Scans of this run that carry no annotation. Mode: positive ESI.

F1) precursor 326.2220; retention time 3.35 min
83.0534 [2.3] 84.0130 [4.7]
95.0544 [2.4] 109.0731 [3.6]
125.9980 [3.2] 126.1007 [15.0]
136.0861 [3.1] 152.1185 [2.9]
154.0993 [100.0] 155.1020 [8.4]
170.1341 [3.0] 185.0781 [5.2]
304.1786 [13.9] 308.2098 [2.5]

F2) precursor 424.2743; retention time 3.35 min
86.0654 [28.0] 110.0430 [84.4]
111.0447 [15.5] 120.0541 [25.3]
127.0056 [41.8] 130.0385 [12.9]
156.0528 [42.8] 181.0642 [17.9]
184.0521 [30.3] 185.0763 [28.1]
186.0858 [18.7] 230.1199 [13.8]
257.1761 [13.9] 303.1388 [22.1]
321.1521 [33.6] 364.1992 [12.4]
378.2647 [40.5] 379.2693 [19.2]
380.2277 [60.1] 381.2208 [16.4]
422.2532 [18.1] 424.2744 [100.0]

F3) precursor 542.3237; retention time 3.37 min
125.9981 [3.8] 127.0062 [32.3]
128.0091 [2.6] 145.0184 [6.1]
184.0693 [3.8] 185.0777 [100.0]
186.0840 [30.2] 187.0756 [4.9]
230.0790 [6.3] 249.1256 [4.1]
321.1520 [3.5] 403.2349 [4.6]
421.2449 [13.0] 422.2484 [4.3]
437.2401 [4.6] 480.3208 [4.7]
496.3196 [3.4] 498.3322 [95.6]
499.3357 [30.8] 500.3337 [8.6]
540.3267 [6.6] 542.3250 [2.3]

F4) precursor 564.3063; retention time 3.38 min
148.9897 [5.2] 163.9797 [3.6]
164.9863 [7.5] 184.0531 [9.3]
185.0787 [5.5] 193.0994 [2.9]
207.0599 [4.4] 335.2084 [19.4]
336.2125 [6.0] 459.2203 [3.8]
461.2413 [36.2] 462.2433 [11.5]
463.2429 [3.0] 475.2204 [7.9]
476.2256 [2.5] 477.2347 [100.0]
478.2395 [27.3] 479.2378 [8.5]
505.2286 [4.5] 520.3118 [3.9]
562.3060 [4.4] 564.3038 [19.1]

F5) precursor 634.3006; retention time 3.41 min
109.0355 [5.5] 130.0236 [18.6]
137.0344 [20.5] 145.0361 [9.9]
165.0689 [7.7] 165.1043 [8.0]
177.0114 [100.0] 178.0111 [7.1]
193.1013 [6.1] 195.0235 [7.9]
199.0519 [7.0] 231.0255 [5.9]
239.1638 [5.3] 257.1753 [7.4]
274.0887 [5.5] 275.1873 [26.0]
288.0517 [13.7] 291.1822 [6.9]
293.1979 [87.2] 294.2018 [21.9]
306.0634 [32.3] 324.0739 [8.9]

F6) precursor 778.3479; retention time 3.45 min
121.0740 [14.2] 135.0553 [8.7]
137.0340 [13.2] 153.0678 [19.6]
163.0894 [10.8] 165.0686 [23.0]
183.0801 [16.2] 208.0421 [8.0]
211.1165 [8.0] 225.1306 [9.9]
226.0540 [9.1] 238.0555 [24.0]
256.0654 [19.4] 273.1724 [30.7]
274.0778 [26.8] 274.1768 [8.5]
291.1826 [100.0] 292.1849 [16.5]
386.0937 [14.2] 434.1208 [10.0]
452.1269 [12.6] 470.1396 [29.3]

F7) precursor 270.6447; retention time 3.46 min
91.0236 [9.8] 93.0387 [8.2]
121.0387 [7.2] 125.9991 [11.8]
127.0064 [100.0] 128.0097 [9.9]
134.0326 [7.3] 149.0716 [6.8]
151.0881 [14.4] 152.9878 [8.2]
165.0262 [10.4] 165.1041 [8.1]
170.0525 [9.8] 170.9999 [25.4]
177.0260 [6.9] 185.0774 [38.5]
186.0845 [51.3] 186.9870 [8.9]
223.0090 [11.7] 230.0781 [29.9]
241.0215 [14.1] 261.1263 [18.7]

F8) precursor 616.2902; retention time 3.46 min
109.0363 [16.2] 121.0743 [26.9]
135.0546 [19.3] 135.0919 [21.8]
137.0344 [44.6] 145.0769 [14.0]
153.0675 [36.7] 159.0938 [13.0]
161.1088 [13.7] 163.0892 [40.2]
165.0689 [73.6] 179.0275 [20.4]
183.0807 [45.2] 193.1027 [16.4]
207.1190 [12.0] 211.1141 [19.1]
225.1308 [17.6] 273.1710 [43.2]
274.1734 [12.5] 291.1823 [100.0]
292.1860 [23.1] 308.0788 [23.0]

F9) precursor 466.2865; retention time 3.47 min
95.0302 [4.4] 110.0431 [27.7]
111.0488 [2.1] 112.0587 [2.8]
125.0697 [2.0] 147.0937 [1.7]
156.0535 [21.9] 157.0575 [2.0]
193.1026 [2.2] 194.1456 [7.8]
248.1606 [12.1] 249.1637 [2.1]
400.2528 [2.3] 402.2689 [2.9]
403.2567 [1.9] 418.2634 [17.0]
419.2660 [4.8] 420.2796 [45.7]
421.2815 [12.1] 422.2906 [6.8]
464.2710 [16.6] 466.2867 [100.0]

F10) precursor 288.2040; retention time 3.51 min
84.9970 [100.0] 86.0005 [4.1]
91.0240 [5.9] 93.0398 [3.0]
95.0539 [3.0] 105.0409 [3.2]
107.0543 [2.9] 110.0440 [5.2]
114.0998 [17.0] 115.1032 [2.9]
127.0850 [3.6] 131.0598 [4.0]
144.0771 [7.4] 145.0419 [4.2]
145.0789 [4.5] 147.0576 [2.8]
157.0789 [2.9] 159.0557 [4.1]
171.0573 [3.7] 173.0755 [3.6]
229.1251 [6.5] 288.2047 [17.5]

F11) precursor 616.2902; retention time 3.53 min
83.0533 [13.3] 95.0549 [16.6]
111.0522 [18.2] 130.0240 [13.3]
133.0749 [13.9] 157.0634 [35.6]
161.0732 [35.4] 161.9994 [28.1]
177.0119 [36.6] 179.0275 [39.5]
209.0988 [13.7] 233.0422 [16.2]
235.1169 [14.4] 273.1713 [41.4]
291.1827 [100.0] 292.1871 [19.2]
297.1130 [38.6] 308.0797 [29.7]
313.1471 [15.5] 366.2030 [14.8]
451.2212 [23.7] 469.2320 [18.7]

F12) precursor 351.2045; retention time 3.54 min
93.0382 [4.4] 95.0567 [4.6]
110.0418 [2.7] 134.0688 [2.4]
136.0515 [2.3] 145.0404 [2.8]
159.0647 [3.0] 162.0693 [2.5]
177.1045 [3.4] 185.0775 [7.0]
186.0844 [3.0] 273.1716 [2.7]
274.2016 [4.4] 287.1046 [2.8]
289.1674 [2.8] 291.1898 [2.7]
331.1787 [2.8] 333.1947 [10.8]
333.2402 [3.6] 334.2230 [3.7]
349.1871 [20.3] 351.2046 [100.0]

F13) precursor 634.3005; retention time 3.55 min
130.0240 [14.1] 145.0375 [8.7]
155.0831 [9.4] 177.0117 [100.0]
177.9947 [7.6] 178.0158 [9.0]
184.0538 [15.7] 195.0219 [12.4]
230.0780 [8.0] 256.0746 [8.0]
257.0865 [9.0] 288.0500 [11.9]
293.1972 [21.9] 294.1985 [8.5]
295.1784 [10.0] 306.0598 [37.6]
346.0589 [8.2] 351.2064 [25.9]
363.1689 [7.6] 365.1791 [7.8]
532.2851 [7.6] 632.3064 [8.8]

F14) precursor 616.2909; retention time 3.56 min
130.0238 [22.7] 145.0368 [16.2]
149.0146 [6.0] 157.0631 [6.7]
177.0116 [100.0] 177.9946 [7.3]
178.0148 [7.6] 179.0264 [6.8]
184.0524 [4.5] 195.0231 [14.4]
199.0512 [9.9] 231.0279 [4.8]
273.1727 [4.8] 274.0917 [5.2]
288.0508 [14.4] 291.1819 [8.3]
293.1967 [4.6] 306.0635 [28.4]
324.0722 [4.5] 534.3541 [7.3]
540.0040 [7.2] 614.3634 [8.7]

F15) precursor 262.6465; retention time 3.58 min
81.0375 [8.0] 91.0236 [8.2]
95.0551 [10.8] 105.0413 [14.6]
107.0572 [9.4] 111.0277 [8.5]
124.9902 [13.2] 125.9971 [15.7]
127.0060 [100.0] 131.0596 [8.1]
133.0750 [13.0] 152.9879 [18.9]
170.0526 [9.9] 170.1061 [12.3]
171.0009 [49.4] 177.1068 [8.6]
185.0772 [25.5] 186.0851 [55.7]
209.0932 [8.9] 221.0918 [12.7]
230.0788 [29.8] 249.1271 [9.3]

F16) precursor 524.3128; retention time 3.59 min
127.0057 [16.2] 145.0186 [9.9]
185.0769 [6.9] 186.0822 [3.2]
209.0924 [21.3] 210.0958 [3.3]
263.1079 [3.2] 277.2020 [2.7]
281.1216 [3.4] 385.2252 [5.4]
403.2343 [30.5] 404.2381 [8.5]
419.2276 [9.4] 421.2455 [100.0]
422.2494 [27.3] 423.2471 [6.7]
437.2420 [2.7] 465.2360 [3.4]
478.3038 [8.7] 480.3207 [75.4]
481.3252 [21.4] 482.3207 [5.3]

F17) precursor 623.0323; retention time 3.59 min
289.9283 [4.9] 291.9254 [4.3]
293.1976 [6.0] 294.2011 [3.9]
331.9442 [8.6] 351.9494 [5.6]
353.9471 [5.1] 373.9545 [3.8]
393.9633 [17.6] 395.9586 [3.7]
413.9713 [8.8] 415.9654 [10.9]
455.9807 [15.5] 457.9849 [4.8]
475.9883 [17.9] 477.9859 [28.2]
540.0035 [79.7] 541.0068 [6.9]
558.0148 [20.3] 623.0325 [100.0]

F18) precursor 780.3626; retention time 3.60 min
130.0237 [3.0] 137.0343 [3.7]
208.0423 [6.5] 209.0983 [4.3]
226.0532 [4.0] 238.0545 [13.1]
256.0668 [7.8] 274.0779 [17.8]
275.0800 [2.4] 275.1867 [9.5]
293.1982 [100.0] 294.2018 [19.8]
295.2051 [2.4] 386.0944 [8.4]
416.1056 [3.1] 434.1174 [6.5]
452.1279 [8.5] 453.2374 [2.4]
470.1387 [14.0] 471.1413 [3.2]
471.2463 [4.7] 678.3097 [2.7]

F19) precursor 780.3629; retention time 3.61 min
130.0237 [5.7] 163.0893 [3.5]
208.0417 [12.5] 209.0985 [10.0]
226.0540 [5.5] 238.0545 [18.5]
256.0669 [10.8] 274.0780 [16.7]
275.1864 [9.4] 293.1983 [100.0]
294.2025 [18.2] 295.2033 [3.0]
299.1317 [2.5] 386.0947 [11.7]
416.1051 [3.5] 434.1156 [6.4]
452.1275 [8.1] 453.2348 [4.2]
470.1392 [12.8] 471.1411 [3.2]
471.2492 [6.8] 678.3050 [3.4]

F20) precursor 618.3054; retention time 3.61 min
109.0363 [4.3] 137.0345 [15.2]
147.0928 [2.9] 161.1097 [2.6]
161.9995 [2.9] 163.1257 [3.5]
165.0685 [5.4] 165.1046 [7.5]
179.0272 [6.7] 193.1024 [5.0]
209.0985 [4.8] 233.0428 [2.9]
239.1639 [2.9] 257.1741 [5.5]
275.1864 [22.2] 276.1903 [4.7]
293.1982 [100.0] 294.2018 [19.9]
299.1306 [3.3] 308.0786 [8.3]
453.2367 [3.0] 540.0042 [3.7]

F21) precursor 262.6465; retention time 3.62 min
81.0374 [9.0] 91.0243 [7.3]
93.0395 [7.8] 95.0552 [7.7]
105.0405 [8.1] 107.0568 [6.4]
109.0733 [10.2] 119.0581 [7.7]
127.0065 [100.0] 133.0748 [7.5]
152.9886 [14.7] 165.0271 [8.1]
171.0010 [36.3] 172.0049 [7.3]
177.0295 [8.4] 185.0773 [14.4]
186.0853 [61.8] 230.0786 [26.6]
231.0791 [6.5] 247.1089 [6.8]
249.1267 [6.8] 261.1264 [13.4]

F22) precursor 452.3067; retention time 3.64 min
83.0292 [1.6] 95.0307 [3.6]
95.0556 [1.8] 97.0717 [2.9]
107.0576 [2.0] 110.0427 [34.2]
111.0471 [2.3] 112.0588 [4.3]
125.0700 [3.5] 146.0678 [1.6]
156.0536 [37.1] 157.0568 [2.9]
336.2457 [1.4] 388.2897 [1.9]
404.2855 [1.3] 406.2993 [38.6]
407.3028 [11.6] 408.3112 [5.3]
409.3167 [1.1] 434.2952 [2.2]
450.2921 [3.9] 452.3063 [100.0]

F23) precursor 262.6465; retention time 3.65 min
81.0386 [7.5] 91.0227 [10.2]
95.0562 [10.1] 105.0407 [8.5]
107.0553 [7.5] 109.0730 [12.7]
119.0577 [8.0] 124.9898 [8.8]
125.9982 [12.9] 127.0060 [100.0]
128.0093 [6.7] 133.0765 [7.0]
147.0923 [8.6] 152.9892 [11.1]
161.1084 [7.5] 171.0003 [37.1]
185.0778 [20.8] 186.0855 [68.8]
187.0874 [6.9] 230.0781 [38.5]
247.1095 [7.1] 261.1264 [16.1]

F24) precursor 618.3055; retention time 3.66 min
137.0333 [9.6] 157.0628 [7.0]
161.9998 [8.9] 163.0896 [8.0]
179.0271 [20.1] 209.0990 [24.7]
233.0421 [7.6] 275.1873 [20.0]
293.1986 [100.0] 294.2022 [20.6]
299.1306 [14.5] 308.0789 [10.7]
351.2022 [7.2] 393.9619 [9.8]
413.9716 [7.9] 415.9660 [7.5]
453.2346 [11.0] 455.9824 [9.9]
475.9875 [13.8] 477.9843 [23.7]
540.0023 [58.9] 558.0168 [18.0]

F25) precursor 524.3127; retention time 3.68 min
127.0063 [24.3] 145.0179 [4.2]
184.0534 [5.4] 185.0791 [7.8]
186.0840 [4.5] 263.1067 [16.4]
277.2051 [4.0] 281.1174 [12.4]
385.2219 [5.8] 403.2334 [26.6]
404.2389 [7.0] 419.2245 [4.8]
421.2455 [100.0] 422.2483 [28.9]
423.2512 [7.4] 465.2367 [5.8]
478.3042 [6.0] 480.3213 [68.3]
481.3233 [21.7] 482.3235 [6.8]
521.3282 [14.8] 522.3303 [7.6]

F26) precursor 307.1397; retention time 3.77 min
91.0230 [26.7] 105.0405 [19.7]
109.0356 [25.8] 117.0434 [17.8]
119.0585 [31.1] 121.0727 [14.7]
125.9969 [13.8] 129.0437 [14.0]
131.0592 [22.9] 133.0755 [34.2]
135.0567 [17.0] 143.0587 [15.6]
145.0777 [13.6] 147.0919 [17.2]
157.0786 [15.9] 170.0556 [20.3]
173.0740 [20.1] 175.0511 [15.5]
186.0804 [15.4] 193.1501 [32.6]
276.1478 [14.5] 307.1377 [100.0]

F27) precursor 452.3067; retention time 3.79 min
86.0658 [10.7] 107.0573 [12.2]
109.0728 [10.3] 110.0436 [85.0]
121.0772 [9.2] 131.0461 [10.4]
135.0929 [8.7] 156.0540 [89.3]
157.0583 [11.2] 184.0537 [26.0]
186.0817 [9.7] 231.0847 [9.0]
281.1362 [9.0] 284.1352 [10.6]
366.0764 [11.8] 388.0613 [41.3]
389.0660 [14.7] 404.2818 [9.7]
406.2966 [35.6] 449.2923 [88.6]
450.2888 [48.7] 452.3057 [100.0]

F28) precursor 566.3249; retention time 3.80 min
127.0057 [13.5] 166.1115 [5.2]
177.1047 [5.0] 184.0696 [63.7]
185.0768 [40.0] 186.0851 [36.0]
199.0947 [31.5] 205.1407 [6.9]
212.1027 [18.5] 230.0788 [57.8]
231.0806 [7.3] 255.1602 [5.3]
282.1871 [7.4] 308.2227 [5.8]
319.2159 [100.0] 320.2197 [21.1]
445.2466 [12.2] 504.3221 [27.2]
505.3255 [9.9] 522.3326 [72.8]
523.3363 [24.4] 524.3368 [6.6]

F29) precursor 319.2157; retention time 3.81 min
91.0237 [5.8] 105.0405 [11.8]
109.0371 [8.5] 119.0548 [4.7]
123.0548 [5.5] 127.0066 [6.5]
129.0433 [5.2] 130.0406 [4.5]
131.0600 [4.4] 133.0740 [5.2]
135.0550 [100.0] 136.0588 [8.8]
148.0611 [6.1] 149.0712 [8.1]
159.0956 [4.5] 161.0734 [11.8]
174.1071 [6.6] 177.1064 [52.2]
178.1087 [7.8] 186.0835 [4.9]
191.1215 [5.6] 319.2144 [19.8]

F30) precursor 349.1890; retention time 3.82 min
81.0371 [18.6] 83.0541 [15.4]
93.0389 [20.4] 95.0563 [20.6]
97.0713 [15.3] 107.0563 [14.8]
109.0729 [67.2] 125.0689 [21.4]
135.0903 [14.7] 149.1090 [26.3]
155.0829 [61.3] 159.0934 [14.4]
173.0955 [31.1] 195.1186 [17.1]
211.0451 [20.9] 229.0565 [22.4]
247.0706 [28.2] 269.0922 [16.1]
277.2025 [23.1] 287.1043 [18.7]
333.1651 [20.5] 349.1886 [100.0]

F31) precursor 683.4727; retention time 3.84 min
349.1862 [2.5] 351.2046 [54.7]
352.2079 [14.8] 353.2202 [100.0]
354.2249 [23.9] 355.2234 [2.2]
365.2187 [2.0] 622.0256 [3.8]

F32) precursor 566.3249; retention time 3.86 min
127.0056 [13.8] 145.0192 [7.0]
166.1128 [7.4] 184.0688 [68.8]
185.0771 [33.2] 186.0854 [41.5]
194.1414 [8.0] 199.0945 [34.6]
212.1033 [24.2] 222.1781 [15.4]
230.0790 [68.5] 231.0799 [7.8]
235.1540 [6.3] 255.1578 [9.6]
319.2157 [100.0] 320.2216 [17.7]
445.2472 [15.2] 504.3228 [33.8]
505.3272 [13.3] 522.3331 [74.6]
523.3360 [26.3] 524.3303 [6.4]

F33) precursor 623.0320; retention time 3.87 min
331.9423 [7.7] 351.9509 [6.9]
393.9637 [17.1] 413.9706 [11.4]
415.9648 [11.1] 455.9811 [15.6]
475.9896 [16.5] 477.9843 [30.3]
478.9850 [4.9] 540.0049 [78.0]
541.0051 [10.6] 558.0162 [23.0]
559.0148 [4.2] 561.3601 [4.6]
623.0317 [100.0]

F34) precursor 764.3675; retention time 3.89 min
130.0241 [18.4] 155.0651 [20.6]
157.0628 [27.4] 161.9992 [17.7]
179.0275 [56.9] 208.0414 [81.5]
226.0537 [29.0] 238.0551 [100.0]
245.0422 [16.5] 256.0668 [41.4]
274.0782 [74.8] 277.2024 [36.4]
289.0373 [21.1] 295.2146 [33.9]
370.2330 [17.7] 455.2560 [22.7]
473.2627 [77.0] 474.2653 [19.9]
680.3223 [52.6] 681.3227 [21.6]
710.3331 [25.0] 764.3662 [24.3]

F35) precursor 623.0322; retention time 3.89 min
125.9661 [4.0] 289.9297 [4.1]
291.9265 [3.6] 331.9437 [7.5]
351.9523 [5.7] 353.9446 [4.2]
393.9645 [18.2] 413.9719 [10.9]
415.9645 [10.5] 455.9810 [12.5]
457.9777 [5.3] 475.9892 [19.3]
477.9849 [27.5] 540.0027 [78.8]
541.0073 [9.6] 558.0146 [27.2]
559.0179 [3.7] 623.0316 [100.0]

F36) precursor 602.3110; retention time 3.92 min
75.9886 [7.8] 143.9874 [6.7]
155.0654 [28.7] 157.0627 [22.6]
161.9995 [44.4] 175.0748 [8.3]
179.0272 [100.0] 180.0294 [8.1]
231.1948 [7.8] 233.0426 [20.6]
277.2022 [56.0] 278.2057 [12.0]
295.2139 [19.3] 308.0790 [13.1]
370.2322 [32.3] 371.2364 [7.9]
455.2524 [32.5] 456.2553 [9.0]
473.2641 [23.8] 474.2676 [7.2]
527.2761 [18.5] 602.3094 [10.4]

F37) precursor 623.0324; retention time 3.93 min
184.0539 [4.1] 289.9305 [4.8]
331.9421 [9.2] 351.1940 [5.1]
351.9507 [5.9] 353.9440 [4.6]
393.9635 [14.9] 395.9593 [3.8]
413.9691 [11.1] 415.9664 [9.8]
455.9819 [12.4] 457.9821 [4.0]
475.9870 [15.8] 477.9841 [24.5]
495.2484 [15.9] 496.2494 [5.1]
540.0035 [79.7] 541.0054 [8.3]
558.0143 [25.2] 623.0320 [100.0]

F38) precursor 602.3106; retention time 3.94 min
75.9886 [11.3] 111.0524 [7.9]
143.9874 [7.4] 155.0655 [32.1]
157.0626 [27.0] 161.9992 [50.5]
175.0751 [9.2] 179.0273 [100.0]
180.0311 [7.8] 231.1938 [8.6]
233.0425 [22.1] 277.2025 [66.6]
278.2055 [15.4] 295.2143 [17.7]
308.0793 [12.6] 370.2320 [29.4]
371.2359 [7.5] 455.2525 [30.8]
456.2552 [8.5] 473.2632 [20.9]
527.2761 [15.1] 602.3101 [8.2]

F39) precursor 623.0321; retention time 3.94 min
289.9307 [5.0] 331.9436 [8.6]
351.9459 [4.4] 353.9452 [3.9]
393.9629 [18.0] 395.9600 [4.0]
413.9706 [8.1] 415.9666 [8.7]
455.9828 [14.2] 457.9805 [4.1]
475.9896 [14.3] 477.9853 [25.1]
495.2471 [6.8] 540.0032 [66.0]
541.0046 [6.7] 558.0160 [25.6]
559.0206 [3.8] 623.0320 [100.0]

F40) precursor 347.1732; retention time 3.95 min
86.0653 [4.0] 105.0421 [5.8]
107.0570 [6.4] 120.0547 [4.9]
123.0130 [3.3] 127.0061 [3.2]
147.0324 [4.1] 185.0783 [5.8]
186.0879 [3.4] 188.1219 [10.6]
203.0874 [9.1] 227.1310 [3.4]
232.0954 [100.0] 233.0999 [24.9]
234.1308 [9.5] 235.1301 [4.1]
249.0931 [10.7] 313.1676 [4.6]
329.1664 [4.1] 331.1432 [3.3]
331.1823 [7.8] 347.1732 [59.5]

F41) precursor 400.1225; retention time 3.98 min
95.0555 [9.6] 111.0156 [13.3]
125.0325 [9.2] 145.0780 [9.1]
157.0794 [10.1] 181.1017 [67.4]
182.1042 [18.2] 184.0535 [13.2]
185.0773 [9.2] 195.0824 [7.2]
200.1808 [38.3] 226.1999 [13.1]
237.0626 [8.6] 293.1963 [14.4]
294.0891 [7.6] 296.1047 [7.4]
322.0837 [14.0] 323.0940 [7.7]
324.1037 [56.4] 325.1069 [14.0]
350.0826 [100.0] 351.0866 [23.6]

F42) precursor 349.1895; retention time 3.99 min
81.0376 [4.8] 105.0432 [5.2]
109.0712 [7.8] 110.0424 [5.2]
111.0530 [3.9] 121.0378 [4.0]
127.0096 [3.6] 145.0768 [4.3]
155.0820 [9.4] 170.0566 [3.6]
177.1086 [4.1] 185.0774 [6.7]
204.1218 [4.6] 221.0957 [8.3]
251.1108 [7.7] 259.1546 [6.2]
287.1108 [3.4] 331.1483 [4.4]
331.1857 [7.6] 333.1997 [4.5]
347.1731 [15.7] 349.1901 [100.0]

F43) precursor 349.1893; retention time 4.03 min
91.0243 [10.9] 93.0379 [17.0]
95.0559 [15.8] 105.0410 [17.4]
107.0564 [15.6] 109.0717 [12.8]
121.0736 [11.3] 126.0003 [10.1]
130.9770 [10.1] 133.0767 [9.4]
135.0929 [9.4] 137.0341 [9.6]
147.0921 [9.4] 178.1063 [10.4]
185.0764 [11.8] 195.1196 [14.4]
235.1301 [10.1] 331.1473 [11.8]
331.1891 [17.5] 333.1942 [36.8]
347.1723 [25.6] 349.1885 [100.0]

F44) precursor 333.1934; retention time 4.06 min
81.0353 [15.8] 95.0559 [23.3]
96.0500 [21.4] 105.0415 [25.7]
120.0554 [14.8] 121.0742 [17.5]
123.0656 [14.8] 130.0399 [21.4]
133.0762 [25.6] 177.1086 [14.8]
185.0786 [28.6] 186.0853 [21.2]
188.1225 [31.6] 215.1354 [24.0]
252.1814 [36.9] 259.0698 [23.1]
317.1983 [39.6] 317.2480 [39.2]
331.1710 [15.3] 331.2012 [22.6]
331.2338 [15.3] 333.1929 [100.0]

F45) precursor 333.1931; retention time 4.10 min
95.0551 [2.2] 107.0565 [2.0]
109.0717 [2.8] 117.0424 [2.2]
119.0587 [3.6] 121.0741 [2.1]
131.0585 [2.7] 133.0751 [3.1]
145.0762 [2.1] 147.0590 [1.8]
203.0883 [3.2] 241.0581 [2.2]
275.1153 [2.4] 293.1337 [1.9]
313.1360 [12.8] 314.1378 [6.1]
315.1800 [10.4] 316.1865 [2.4]
317.1992 [4.0] 331.1482 [14.4]
331.1750 [9.3] 333.1927 [100.0]

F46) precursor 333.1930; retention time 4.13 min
81.0365 [9.7] 93.0391 [12.0]
95.0184 [8.4] 96.0527 [14.0]
105.0408 [10.5] 107.0207 [8.2]
109.0731 [10.5] 110.0411 [12.2]
119.0587 [16.7] 125.9961 [12.4]
133.0731 [9.4] 135.0578 [8.5]
149.0790 [8.6] 163.0929 [9.1]
166.1371 [20.0] 185.0793 [31.2]
203.0880 [10.0] 221.0987 [11.2]
313.1678 [9.5] 317.1952 [9.0]
331.1769 [21.7] 333.1917 [100.0]

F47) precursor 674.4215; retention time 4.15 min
125.9980 [2.9] 127.0060 [3.3]
185.0777 [100.0] 186.0831 [20.9]
187.0757 [3.9] 229.0708 [8.9]
230.0786 [21.8] 231.0809 [2.7]
612.4198 [3.9] 630.4296 [23.4]
631.4333 [10.2] 632.4319 [2.9]
674.4211 [17.2]

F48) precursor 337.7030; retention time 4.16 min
107.0563 [4.8] 119.0594 [3.5]
125.9993 [12.7] 127.0063 [14.1]
145.0778 [3.9] 165.0706 [4.9]
170.0520 [8.3] 185.0774 [100.0]
186.0851 [25.5] 224.0952 [4.2]
229.0703 [18.7] 230.0785 [9.2]
251.1265 [4.6] 264.1835 [8.5]
265.1407 [3.5] 266.1523 [3.9]
284.1619 [3.6] 291.1161 [3.6]
317.1971 [10.8] 318.2057 [4.1]
335.2070 [31.4] 336.1640 [6.1]

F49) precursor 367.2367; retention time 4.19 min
105.0397 [5.4] 109.0736 [5.5]
119.0568 [8.2] 121.0746 [8.1]
149.0714 [6.2] 165.0133 [5.0]
184.0509 [12.1] 185.0755 [7.5]
186.0835 [5.8] 195.0459 [9.3]
195.0967 [5.7] 223.0406 [15.5]
229.0586 [5.0] 247.0753 [4.9]
249.1344 [5.5] 306.1943 [7.4]
347.1739 [10.3] 349.1338 [6.8]
351.1745 [5.7] 365.2164 [21.8]
365.3083 [6.2] 367.2364 [100.0]

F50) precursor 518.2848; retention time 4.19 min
172.9987 [13.6] 175.1265 [12.8]
179.1222 [20.0] 184.0528 [19.2]
205.1403 [11.3] 275.2234 [10.4]
303.2188 [100.0] 304.2217 [31.2]
321.2306 [14.3] 346.2642 [17.7]
359.2502 [15.1] 377.2603 [89.4]
378.2634 [21.1] 440.3090 [8.5]
455.2135 [25.0] 456.3062 [13.7]
457.2297 [40.3] 458.3211 [8.8]
475.2410 [83.2] 476.2438 [19.5]
516.3332 [10.4] 518.2831 [12.7]

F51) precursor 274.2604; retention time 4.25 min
79.0201 [7.3] 88.0443 [9.7]
91.0235 [37.6] 93.0399 [10.1]
95.0554 [12.0] 105.0412 [47.1]
107.0574 [12.6] 117.0430 [14.6]
119.0585 [52.4] 120.0610 [7.5]
121.0751 [16.1] 131.0599 [28.1]
133.0748 [20.3] 145.0768 [14.8]
147.0934 [38.8] 157.0767 [8.2]
159.0938 [20.4] 161.1088 [21.8]
256.2472 [18.1] 257.1778 [7.1]
272.0469 [7.1] 274.2598 [100.0]

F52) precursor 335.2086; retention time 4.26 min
81.0364 [0.9] 95.0550 [0.8]
105.0405 [0.6] 107.0201 [0.7]
123.0541 [1.7] 127.0066 [1.0]
131.0587 [0.6] 135.0536 [0.5]
137.0370 [0.5] 259.0800 [0.7]
263.1493 [0.6] 265.1582 [0.5]
305.0912 [0.6] 315.1844 [1.2]
317.1860 [1.0] 323.1028 [0.8]
333.1931 [15.6] 335.2084 [100.0]

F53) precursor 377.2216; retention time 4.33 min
93.0409 [16.9] 105.0407 [18.8]
107.0579 [13.2] 109.0721 [14.7]
133.0762 [10.8] 150.0925 [15.2]
157.0745 [10.5] 181.0627 [13.2]
235.0773 [10.8] 315.1521 [12.9]
329.1614 [11.7] 333.1616 [59.3]
334.1690 [10.1] 334.2281 [14.8]
341.1958 [26.6] 347.1736 [79.5]
348.1733 [12.9] 351.1691 [39.3]
359.2120 [34.4] 375.2181 [38.0]
375.2911 [100.0] 377.2219 [31.9]

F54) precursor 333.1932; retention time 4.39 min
93.0383 [1.6] 95.0543 [1.5]
105.0419 [2.4] 106.0445 [2.0]
107.0578 [1.5] 119.0584 [1.8]
121.0745 [1.9] 125.9980 [6.1]
127.0047 [4.2] 170.0513 [5.6]
185.0781 [22.1] 186.0849 [3.0]
209.0299 [2.5] 215.0415 [3.7]
227.0423 [2.4] 229.0670 [4.8]
230.0731 [1.9] 247.0691 [2.5]
313.1662 [9.3] 317.2011 [1.7]
331.1762 [10.5] 333.1929 [100.0]

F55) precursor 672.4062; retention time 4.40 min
125.9986 [3.0] 185.0777 [100.0]
186.0829 [16.3] 187.0746 [4.3]
229.0708 [9.4] 230.0785 [14.6]
333.1927 [7.8] 335.2077 [2.5]
361.1896 [10.5] 361.2241 [6.2]
362.1928 [2.3] 365.2215 [2.5]
610.4025 [2.5] 628.4139 [27.3]
629.4178 [12.1] 630.4223 [3.6]
672.4047 [19.9]

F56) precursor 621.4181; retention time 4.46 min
184.0522 [1.4] 331.9435 [1.9]
333.9409 [0.8] 335.2097 [3.1]
351.9517 [1.9] 373.9535 [1.2]
393.9632 [4.4] 395.9606 [1.2]
413.9720 [2.9] 415.9652 [2.8]
416.9538 [0.9] 455.9842 [3.8]
457.9808 [1.4] 475.9876 [4.3]
477.9846 [7.9] 540.0045 [21.5]
541.0046 [2.9] 558.0159 [5.9]
559.0171 [0.9] 563.3510 [0.8]
578.4124 [1.9] 621.4183 [100.0]

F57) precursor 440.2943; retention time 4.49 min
86.0648 [5.2] 120.0527 [5.8]
132.0755 [9.8] 142.0254 [16.4]
143.0274 [5.4] 163.0165 [5.3]
166.1003 [6.2] 184.0527 [9.5]
212.1095 [60.8] 213.1129 [9.2]
222.1678 [10.3] 266.1606 [5.0]
268.1762 [100.0] 269.1800 [18.7]
306.1962 [4.6] 349.1603 [7.1]
351.1756 [8.4] 367.1682 [4.5]
369.1829 [5.1] 392.3096 [6.1]
437.2404 [5.9] 438.2920 [5.9]

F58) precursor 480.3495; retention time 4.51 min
95.0553 [8.6] 140.0426 [11.4]
144.0417 [10.7] 184.0525 [32.0]
185.0778 [7.9] 186.0553 [9.2]
188.0728 [12.2] 189.0752 [7.7]
204.0681 [18.2] 206.0833 [100.0]
207.0878 [11.8] 282.2671 [11.8]
300.2808 [13.4] 324.2806 [18.6]
342.2899 [27.4] 384.3023 [11.1]
426.3167 [15.8] 444.3246 [38.5]
445.3274 [8.0] 462.3353 [63.2]
463.3420 [17.2] 480.3489 [31.4]

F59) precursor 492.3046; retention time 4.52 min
86.0651 [6.6] 93.0391 [3.2]
104.0779 [28.3] 124.9737 [7.3]
127.0037 [3.2] 131.0584 [3.2]
184.0527 [100.0] 185.0757 [7.2]
243.1246 [3.2] 295.1723 [3.8]
325.2001 [5.6] 340.1781 [3.3]
349.1949 [4.2] 408.2502 [3.2]
432.2473 [4.2] 450.2584 [6.0]
454.2543 [3.4] 471.1746 [5.2]
474.2917 [3.4] 489.3186 [3.8]
490.3068 [4.6] 492.3026 [12.2]

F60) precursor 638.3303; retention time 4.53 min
122.0331 [14.2] 134.0345 [4.0]
140.0457 [11.0] 152.0469 [18.4]
170.0600 [6.4] 188.0718 [47.8]
189.0740 [3.9] 206.0836 [9.6]
220.0196 [10.1] 294.0613 [7.8]
315.1816 [43.2] 316.1864 [7.7]
335.2474 [100.0] 336.2509 [21.7]
347.2095 [22.9] 348.2129 [4.4]
536.2739 [17.2] 537.2780 [5.7]
554.2858 [42.5] 555.2870 [12.8]
584.2953 [6.3] 602.3078 [6.2]

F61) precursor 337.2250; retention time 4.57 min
81.0386 [2.2] 83.0544 [2.3]
95.0559 [6.6] 105.0391 [3.2]
107.0562 [3.3] 109.0346 [2.4]
121.0732 [2.6] 123.0538 [4.4]
127.0090 [7.9] 131.0592 [3.0]
135.0564 [3.5] 136.9056 [2.2]
145.0768 [2.4] 149.0698 [2.1]
151.0487 [2.1] 177.1035 [2.7]
185.0761 [2.9] 186.0841 [2.8]
301.2022 [2.4] 319.2141 [4.8]
335.2072 [25.2] 337.2239 [100.0]

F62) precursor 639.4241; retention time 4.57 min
122.0331 [8.1] 140.0456 [12.5]
152.0466 [4.7] 170.0590 [5.2]
184.0518 [11.2] 188.0710 [20.7]
206.0832 [8.6] 220.0199 [8.0]
294.0596 [6.0] 315.1818 [100.0]
316.1860 [20.3] 331.1762 [29.3]
335.2094 [14.7] 335.2470 [64.7]
336.2526 [16.5] 347.2086 [43.1]
348.2137 [7.0] 349.2290 [5.3]
536.2748 [13.1] 537.2782 [4.6]
554.2864 [27.2] 555.2888 [7.2]

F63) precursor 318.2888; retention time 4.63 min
60.0097 [5.8] 79.0214 [3.8]
81.0374 [4.9] 83.0532 [7.5]
95.0555 [8.5] 97.0716 [5.6]
107.0572 [4.1] 109.0726 [5.4]
121.0739 [4.9] 135.0912 [4.0]
238.2369 [4.0] 252.2530 [21.3]
254.2696 [17.1] 256.2478 [6.0]
264.2539 [34.1] 265.2509 [5.9]
270.2652 [31.6] 282.2654 [100.0]
283.2680 [16.1] 300.2769 [39.6]
301.2797 [5.2] 318.2884 [14.5]

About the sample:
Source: Arrhenia epichysium
Mass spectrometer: impact HD
Run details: setting: wild collected, mushroom festival, rural; extract: methanol; material: mushroom fruiting body tissue
Project: Mount Pisgah Mushrooms 2019 Samples
Repository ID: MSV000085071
